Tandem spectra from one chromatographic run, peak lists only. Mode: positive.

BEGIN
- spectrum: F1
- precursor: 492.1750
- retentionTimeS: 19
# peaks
102.0549:40
104.0528:235
133.0316:397
148.0605:48
150.0581:1000
151.0607:87
152.0552:43
365.1038:36
END

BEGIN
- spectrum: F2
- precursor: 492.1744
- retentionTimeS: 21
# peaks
102.0548:36
104.0526:204
133.0313:367
134.0347:31
150.0579:1000
151.0613:83
152.0547:43
END

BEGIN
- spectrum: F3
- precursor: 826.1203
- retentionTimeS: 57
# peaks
188.0699:262
189.0746:33
203.0508:129
205.0983:174
622.0278:1000
623.0288:152
END

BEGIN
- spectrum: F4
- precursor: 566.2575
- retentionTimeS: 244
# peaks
193.1210:29
344.1802:30
351.1773:25
506.2373:815
507.2383:199
508.2444:39
566.2580:1000
END

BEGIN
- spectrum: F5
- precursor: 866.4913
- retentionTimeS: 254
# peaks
622.0256:22
866.4907:1000
END

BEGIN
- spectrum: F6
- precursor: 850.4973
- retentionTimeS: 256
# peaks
847.4520:6
850.4955:1000
END

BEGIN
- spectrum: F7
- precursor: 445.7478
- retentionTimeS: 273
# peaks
85.0292:52
98.0967:28
398.3418:832
399.3448:248
400.3523:50
445.7475:1000
END

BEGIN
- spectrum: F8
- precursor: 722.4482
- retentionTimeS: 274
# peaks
445.7388:20
720.4303:47
722.4482:1000
END

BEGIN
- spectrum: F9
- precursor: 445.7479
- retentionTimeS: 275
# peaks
85.0289:89
372.7218:49
398.3425:1000
399.3469:316
400.3502:37
445.7480:983
END

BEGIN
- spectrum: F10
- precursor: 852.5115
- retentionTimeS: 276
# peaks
850.4961:14
852.5121:1000
END

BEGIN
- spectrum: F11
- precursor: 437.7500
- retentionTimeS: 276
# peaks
71.0503:43
85.0290:121
98.0945:49
129.0540:103
130.0607:46
219.0185:30
381.3333:30
395.4092:33
398.3411:1000
399.3460:318
400.3509:45
437.7498:448
END

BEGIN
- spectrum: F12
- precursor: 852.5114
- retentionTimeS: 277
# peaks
850.4950:19
852.5116:1000
END

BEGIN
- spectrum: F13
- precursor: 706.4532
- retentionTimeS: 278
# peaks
704.4358:9
706.4534:1000
END

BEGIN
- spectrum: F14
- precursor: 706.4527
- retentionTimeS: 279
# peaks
704.4384:329
706.4529:1000
END

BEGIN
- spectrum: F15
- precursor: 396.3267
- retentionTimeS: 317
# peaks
98.0954:30
105.0698:9
394.3185:11
396.3269:1000
END

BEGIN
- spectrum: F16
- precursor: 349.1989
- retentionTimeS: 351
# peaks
148.1111:38
347.1602:35
349.1978:1000
END

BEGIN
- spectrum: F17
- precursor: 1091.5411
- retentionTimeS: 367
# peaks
213.1123:36
231.1217:45
507.1357:86
1091.5487:1000
END

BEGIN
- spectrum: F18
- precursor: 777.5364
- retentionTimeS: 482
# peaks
777.4250:35
777.5347:1000
END

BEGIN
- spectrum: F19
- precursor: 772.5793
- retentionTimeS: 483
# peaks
99.0810:399
115.0732:157
157.1207:1000
215.1595:156
772.5833:399
END

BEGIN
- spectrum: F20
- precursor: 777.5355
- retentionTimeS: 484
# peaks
777.3707:18
777.5349:1000
END

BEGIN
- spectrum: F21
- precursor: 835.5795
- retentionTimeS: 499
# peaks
157.1226:29
184.0730:24
575.5060:16
577.5145:17
835.5767:1000
END

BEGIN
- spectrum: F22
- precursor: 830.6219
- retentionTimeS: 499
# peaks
99.0815:350
101.0968:99
117.0932:102
157.1222:1000
158.1240:93
184.0723:999
215.1628:194
244.1328:596
262.1454:478
623.3326:131
784.4233:157
785.4261:119
830.6176:324
END

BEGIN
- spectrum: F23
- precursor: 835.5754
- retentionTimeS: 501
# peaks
158.1279:23
184.0731:42
835.5768:1000
END

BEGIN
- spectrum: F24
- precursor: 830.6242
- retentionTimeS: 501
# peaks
99.0798:230
157.1240:764
184.0734:1000
215.1662:363
244.1347:254
262.1440:324
784.4136:140
829.0385:351
830.6267:246
END

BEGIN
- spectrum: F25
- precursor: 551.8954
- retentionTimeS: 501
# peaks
175.1281:1000
END

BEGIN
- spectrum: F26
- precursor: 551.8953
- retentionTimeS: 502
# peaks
117.0915:1000
END

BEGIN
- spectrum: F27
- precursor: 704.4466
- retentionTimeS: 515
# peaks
210.1498:29
577.3491:41
704.4468:1000
END

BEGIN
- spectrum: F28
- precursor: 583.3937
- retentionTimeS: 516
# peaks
117.0906:72
583.3928:1000
END

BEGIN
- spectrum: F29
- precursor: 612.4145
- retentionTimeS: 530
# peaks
612.4155:1000
END

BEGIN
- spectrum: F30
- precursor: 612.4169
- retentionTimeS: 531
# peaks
175.1335:39
447.2909:46
612.4167:1000
END

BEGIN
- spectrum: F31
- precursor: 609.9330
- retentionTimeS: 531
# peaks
117.0912:1000
175.1333:596
186.1224:527
END

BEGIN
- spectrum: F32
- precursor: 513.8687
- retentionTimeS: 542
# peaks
157.1249:1000
END

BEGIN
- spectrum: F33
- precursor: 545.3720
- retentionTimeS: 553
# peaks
157.1249:45
545.3681:1000
END

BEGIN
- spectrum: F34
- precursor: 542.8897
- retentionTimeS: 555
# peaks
157.1202:1000
END

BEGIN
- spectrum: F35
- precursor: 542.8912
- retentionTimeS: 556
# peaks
165.0919:1000
539.8685:660
END

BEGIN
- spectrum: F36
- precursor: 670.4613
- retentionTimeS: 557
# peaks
117.0926:46
175.1333:65
622.0278:200
670.4563:1000
END

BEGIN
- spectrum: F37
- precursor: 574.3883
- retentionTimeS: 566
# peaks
157.1238:50
572.0311:44
574.3900:1000
END

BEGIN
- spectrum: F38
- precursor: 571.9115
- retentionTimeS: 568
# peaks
157.1246:1000
568.8842:822
569.3898:922
END

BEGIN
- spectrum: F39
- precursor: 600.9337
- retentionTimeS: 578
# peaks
157.1242:596
597.4149:385
597.9099:1000
598.4112:370
599.4318:644
END

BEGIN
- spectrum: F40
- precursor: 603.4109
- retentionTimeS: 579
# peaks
157.1225:64
600.4401:88
601.4559:47
603.4111:1000
END

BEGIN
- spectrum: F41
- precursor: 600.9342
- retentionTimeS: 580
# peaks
215.1646:778
597.4143:537
597.9046:1000
598.4146:718
END

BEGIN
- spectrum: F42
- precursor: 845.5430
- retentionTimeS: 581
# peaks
125.0988:52
143.0660:32
151.1090:32
184.0741:1000
185.0770:60
209.1559:128
321.2114:60
423.2792:48
424.2830:40
659.5997:300
660.6018:112
661.6133:73
842.6622:129
843.6649:102
END

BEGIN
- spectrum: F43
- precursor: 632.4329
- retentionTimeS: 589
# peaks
632.4298:1000
632.9304:740
END

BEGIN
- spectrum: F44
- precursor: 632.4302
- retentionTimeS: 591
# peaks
157.1192:75
284.8155:40
632.4312:1000
END

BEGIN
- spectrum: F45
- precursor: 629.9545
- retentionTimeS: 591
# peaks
99.0805:547
124.0836:437
157.1225:932
626.4257:921
626.9340:805
627.4352:1000
END

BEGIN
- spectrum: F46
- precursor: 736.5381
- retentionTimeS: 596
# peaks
736.3956:28
736.5373:1000
END

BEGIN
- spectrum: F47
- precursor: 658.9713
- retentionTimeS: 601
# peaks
157.1238:364
206.1450:240
655.4553:760
655.9584:1000
656.4441:367
656.9584:199
657.4489:227
END

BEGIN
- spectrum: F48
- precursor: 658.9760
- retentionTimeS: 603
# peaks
157.1208:352
655.4502:1000
655.9575:903
656.4533:567
END

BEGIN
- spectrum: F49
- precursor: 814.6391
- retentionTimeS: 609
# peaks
95.0869:40
184.0743:599
233.1804:43
284.8121:48
306.2797:62
307.2606:81
411.3833:68
673.6175:1000
674.6202:510
675.6248:122
728.4982:55
END

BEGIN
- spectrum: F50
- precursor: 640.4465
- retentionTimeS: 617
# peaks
133.0880:87
177.1159:68
203.0548:94
333.1917:58
377.2159:54
640.4474:1000
END

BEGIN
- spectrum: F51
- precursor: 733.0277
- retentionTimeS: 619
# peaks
133.0873:374
203.0549:328
333.1898:1000
453.3248:764
678.4615:473
END

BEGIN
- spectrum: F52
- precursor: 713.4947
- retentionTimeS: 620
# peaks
117.0909:76
289.1649:60
307.2692:64
333.1904:208
375.1966:70
377.2137:124
679.4601:51
713.4938:1000
END

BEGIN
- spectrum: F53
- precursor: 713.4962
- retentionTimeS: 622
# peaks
133.0860:169
165.0935:61
177.1118:69
289.1586:51
333.1903:55
377.2219:54
575.5050:58
679.4648:45
713.4955:1000
END

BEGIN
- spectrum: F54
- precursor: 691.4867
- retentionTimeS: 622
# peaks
117.0910:63
133.0843:51
177.1153:75
190.9012:118
289.1710:50
333.1917:84
377.2246:49
575.4977:62
689.5059:81
691.4837:1000
END

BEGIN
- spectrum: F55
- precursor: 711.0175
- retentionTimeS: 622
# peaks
133.0882:1000
157.1230:494
190.8981:525
203.0492:513
289.1632:581
333.1888:706
377.2180:831
429.2823:513
679.4643:619
707.4786:500
707.8002:619
END

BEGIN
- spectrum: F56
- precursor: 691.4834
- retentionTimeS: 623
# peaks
117.0902:70
133.0852:62
177.1162:66
190.9063:81
333.1892:53
377.2185:71
477.2748:42
639.4176:39
679.4867:40
688.1216:48
688.4639:87
689.5005:53
689.5411:50
691.4834:1000
END

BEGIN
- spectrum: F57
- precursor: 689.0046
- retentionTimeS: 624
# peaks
117.0921:443
133.0866:467
177.1141:349
190.9021:1000
284.8224:218
289.1662:242
294.2170:273
333.1869:333
377.2245:187
679.4507:232
END

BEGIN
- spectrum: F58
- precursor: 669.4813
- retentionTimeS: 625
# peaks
133.0861:136
155.0985:78
177.1146:90
221.1379:56
250.1899:68
333.1881:66
377.2160:108
467.1264:61
622.0355:102
666.4467:54
669.4713:1000
END

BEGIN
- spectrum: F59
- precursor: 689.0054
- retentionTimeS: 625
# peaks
133.0855:824
177.1112:803
190.9035:1000
208.9168:352
377.2153:352
679.4618:456
END

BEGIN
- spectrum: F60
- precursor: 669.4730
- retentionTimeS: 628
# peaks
89.0621:42
102.0680:56
117.0911:56
133.0867:56
155.1008:38
166.0897:37
289.1615:108
333.1914:66
375.2021:49
377.2217:52
622.0317:91
669.4694:1000
END

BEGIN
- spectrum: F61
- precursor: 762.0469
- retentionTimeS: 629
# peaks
102.0680:223
117.0902:231
124.0796:292
133.0864:523
146.0975:236
155.0971:290
177.1141:372
184.0717:1000
272.2053:264
289.1618:290
333.1910:567
375.1994:354
377.2140:290
END

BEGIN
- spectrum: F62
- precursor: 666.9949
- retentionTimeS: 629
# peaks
133.0869:745
166.0905:475
177.1113:1000
289.1685:985
377.2144:960
558.0234:430
621.4210:420
622.0347:600
END

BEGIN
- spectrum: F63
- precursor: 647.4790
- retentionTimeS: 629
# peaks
89.0607:318
102.0676:410
133.0854:1000
146.0928:502
261.0777:356
333.1926:825
621.4191:431
644.1045:661
644.4291:477
644.7663:485
END

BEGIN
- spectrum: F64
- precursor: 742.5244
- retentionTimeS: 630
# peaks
89.0608:48
117.0923:62
124.0795:39
133.0835:95
144.0799:48
177.1128:49
272.1980:75
289.1656:71
316.2253:40
333.1892:56
359.0332:43
599.5029:40
737.5116:43
742.5170:1000
END

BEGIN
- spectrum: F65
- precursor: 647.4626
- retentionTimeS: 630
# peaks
102.0654:43
117.0915:50
133.0892:85
177.1145:42
289.1643:71
333.1899:99
377.2226:49
644.1024:98
644.4329:112
645.1043:70
647.4542:1000
END

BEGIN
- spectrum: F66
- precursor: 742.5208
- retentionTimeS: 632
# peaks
80.0536:43
89.0620:45
133.0871:92
177.1134:66
262.2568:61
289.1570:37
333.1845:56
377.2186:50
544.5074:32
601.5197:31
738.5092:37
742.5172:1000
END

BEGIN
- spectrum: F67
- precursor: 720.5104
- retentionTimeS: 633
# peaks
89.0603:75
124.0819:34
133.0858:92
177.1163:54
203.0506:54
289.1676:50
294.2090:65
333.1907:54
375.2082:46
377.2194:55
577.5196:34
718.5167:34
718.7971:35
720.5004:1000
END

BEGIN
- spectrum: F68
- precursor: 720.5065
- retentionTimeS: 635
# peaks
89.0629:37
99.0807:32
133.0855:77
155.1000:41
294.2079:46
307.2819:33
333.1932:93
377.2159:84
419.2295:45
477.2734:43
621.4273:46
679.4634:36
718.5173:37
720.5007:1000
END

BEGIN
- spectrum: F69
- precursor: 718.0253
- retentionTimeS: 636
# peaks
89.0597:477
117.0898:399
124.0810:1000
177.1173:413
203.0558:514
272.2023:408
289.1659:486
323.2320:440
333.1888:674
334.1963:381
377.2139:564
419.2079:390
577.5206:495
692.6492:417
END

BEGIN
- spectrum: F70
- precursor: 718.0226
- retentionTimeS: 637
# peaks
117.0862:486
133.0866:447
177.1132:944
188.1023:514
279.2022:425
323.2257:670
331.1736:475
333.1888:687
377.1947:425
377.2199:1000
621.4318:553
END

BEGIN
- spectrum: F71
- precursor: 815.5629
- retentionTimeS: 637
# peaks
117.0904:46
133.0879:151
177.1141:105
184.0740:200
279.2067:50
289.1652:59
301.2216:46
307.2666:201
333.1894:96
377.2144:71
673.6155:264
674.6145:135
675.6285:55
815.5627:1000
END

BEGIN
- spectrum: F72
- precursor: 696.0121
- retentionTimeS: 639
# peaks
89.0562:207
117.0910:266
133.0864:411
190.9027:220
203.0517:290
221.1400:309
272.1995:285
289.1626:253
333.1899:508
377.2174:557
621.4322:298
692.7919:742
693.1317:1000
693.4767:409
END

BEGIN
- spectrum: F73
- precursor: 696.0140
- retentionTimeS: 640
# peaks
117.0917:289
133.0850:583
177.1122:530
190.8984:244
203.0517:353
289.1646:382
333.1889:1000
377.2197:417
599.4984:244
621.4229:313
692.7952:387
693.1316:448
693.4626:594
693.7863:223
END

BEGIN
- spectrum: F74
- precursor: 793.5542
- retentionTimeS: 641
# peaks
89.0625:37
117.0920:50
133.0879:59
155.1034:46
177.1119:48
190.9028:47
307.2636:83
323.2337:43
333.1875:68
334.1985:42
338.2350:41
375.1993:40
377.2176:118
793.5493:1000
END

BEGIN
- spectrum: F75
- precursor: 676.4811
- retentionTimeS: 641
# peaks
73.0300:27
89.0611:61
97.0989:27
117.0880:41
133.0871:118
177.1146:36
221.1365:38
250.1901:28
289.1623:53
333.1923:112
377.2164:32
575.5005:29
674.4693:30
676.4762:1000
END

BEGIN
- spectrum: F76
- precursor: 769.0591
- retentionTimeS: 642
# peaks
117.0924:419
124.0806:312
133.0873:1000
177.1147:485
199.1261:282
272.2016:354
279.2060:266
289.1621:573
307.2661:433
316.2256:304
333.1893:351
377.2109:397
521.2977:274
737.4957:293
END

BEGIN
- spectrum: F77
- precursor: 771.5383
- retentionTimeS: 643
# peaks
89.0585:36
117.0912:56
133.0857:105
221.1451:25
272.1974:39
289.1660:52
307.2667:56
333.1929:68
377.2115:48
413.2797:25
419.2258:35
679.4677:28
737.5037:36
771.5377:1000
END

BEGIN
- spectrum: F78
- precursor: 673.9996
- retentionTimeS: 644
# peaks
85.1004:403
117.0902:356
133.0863:977
165.0919:481
177.1118:815
221.1409:417
279.2160:407
289.1674:1000
333.1861:782
377.2233:736
END

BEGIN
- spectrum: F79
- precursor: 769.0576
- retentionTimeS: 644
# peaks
117.0921:464
133.0902:481
155.1007:381
177.1126:363
289.1602:1000
301.2211:540
307.2671:395
333.1894:657
375.2022:453
377.2167:339
419.2290:363
621.4169:325
679.4617:429
737.5099:384
END

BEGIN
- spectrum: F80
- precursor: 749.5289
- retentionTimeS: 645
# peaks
102.0697:61
117.0927:50
133.0862:71
177.1120:47
250.1832:34
289.1694:45
294.2139:61
294.7167:34
333.1937:61
377.2157:76
421.2389:39
737.5048:35
746.8260:35
749.5261:1000
END

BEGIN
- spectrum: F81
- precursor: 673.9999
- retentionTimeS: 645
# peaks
117.0915:412
133.0885:1000
177.1149:471
289.1602:520
333.1807:784
375.1989:637
377.2145:961
419.2271:476
575.4965:500
621.4231:431
END

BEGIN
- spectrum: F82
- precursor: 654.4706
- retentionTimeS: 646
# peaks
102.0680:41
133.0860:58
177.1104:43
289.1631:74
333.1886:101
377.2210:51
385.2474:32
389.2587:41
654.4639:1000
END

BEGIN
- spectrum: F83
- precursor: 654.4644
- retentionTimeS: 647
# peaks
89.0605:45
102.0699:33
117.0917:46
133.0878:54
221.1440:32
289.1624:61
333.1885:77
375.1964:49
621.4221:47
654.4640:1000
END

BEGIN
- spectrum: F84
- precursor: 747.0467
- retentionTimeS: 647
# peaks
133.0857:944
146.0924:457
177.1129:763
188.1032:457
221.1395:414
279.2071:379
289.1635:422
301.2198:375
323.2318:625
333.1898:1000
377.2185:836
419.2265:414
679.4656:629
737.5051:750
END

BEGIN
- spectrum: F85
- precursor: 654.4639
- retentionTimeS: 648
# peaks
133.0860:73
177.1116:32
289.1638:100
333.1902:89
377.2104:47
433.2498:25
621.4315:25
654.4630:1000
END

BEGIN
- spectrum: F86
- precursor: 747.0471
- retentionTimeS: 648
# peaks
89.0637:326
117.0879:341
133.0863:943
177.1146:392
221.1409:279
279.2050:275
289.1593:270
301.2213:279
323.2345:350
333.1898:1000
377.2126:620
419.2160:356
664.0444:389
737.5170:329
END

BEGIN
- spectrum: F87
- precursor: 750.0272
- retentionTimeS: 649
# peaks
133.0848:139
188.1035:34
221.1385:33
279.2077:47
289.1611:57
323.2328:49
333.1901:95
377.2150:59
378.2215:30
419.2312:41
679.4612:29
737.5068:68
738.5294:33
750.0228:1000
END

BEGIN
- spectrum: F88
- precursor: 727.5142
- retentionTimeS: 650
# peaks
89.0605:29
117.0889:25
133.0870:73
177.1146:40
272.1989:33
301.2177:39
330.7383:22
333.1907:87
334.1988:22
375.2012:29
377.2148:54
433.2420:34
679.4650:24
727.5095:1000
END

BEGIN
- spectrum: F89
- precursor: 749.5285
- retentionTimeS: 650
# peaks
89.0610:59
133.0862:75
155.1019:31
177.1168:34
254.1440:30
289.1614:46
307.2597:50
333.1900:60
375.2046:34
377.2202:55
419.2277:33
679.4467:31
680.4731:32
749.5251:1000
END

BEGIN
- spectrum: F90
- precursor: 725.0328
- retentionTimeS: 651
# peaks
102.0675:265
133.0860:1000
177.1121:646
289.1666:741
301.2172:473
333.1898:629
377.2209:539
419.2267:282
421.2425:308
433.2319:311
END

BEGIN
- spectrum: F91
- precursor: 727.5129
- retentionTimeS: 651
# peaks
89.0613:24
124.0785:27
133.0871:68
221.1389:37
289.1634:59
307.2672:34
330.2396:36
333.1919:97
375.1999:51
377.2178:89
421.2396:27
477.2675:27
679.4611:35
727.5099:1000
END

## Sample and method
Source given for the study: food metagenome
Acquired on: maXis
Extract: ethanol-water
Material: food
Method: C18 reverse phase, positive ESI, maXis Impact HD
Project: GFOP - Food - Plate1-26;28
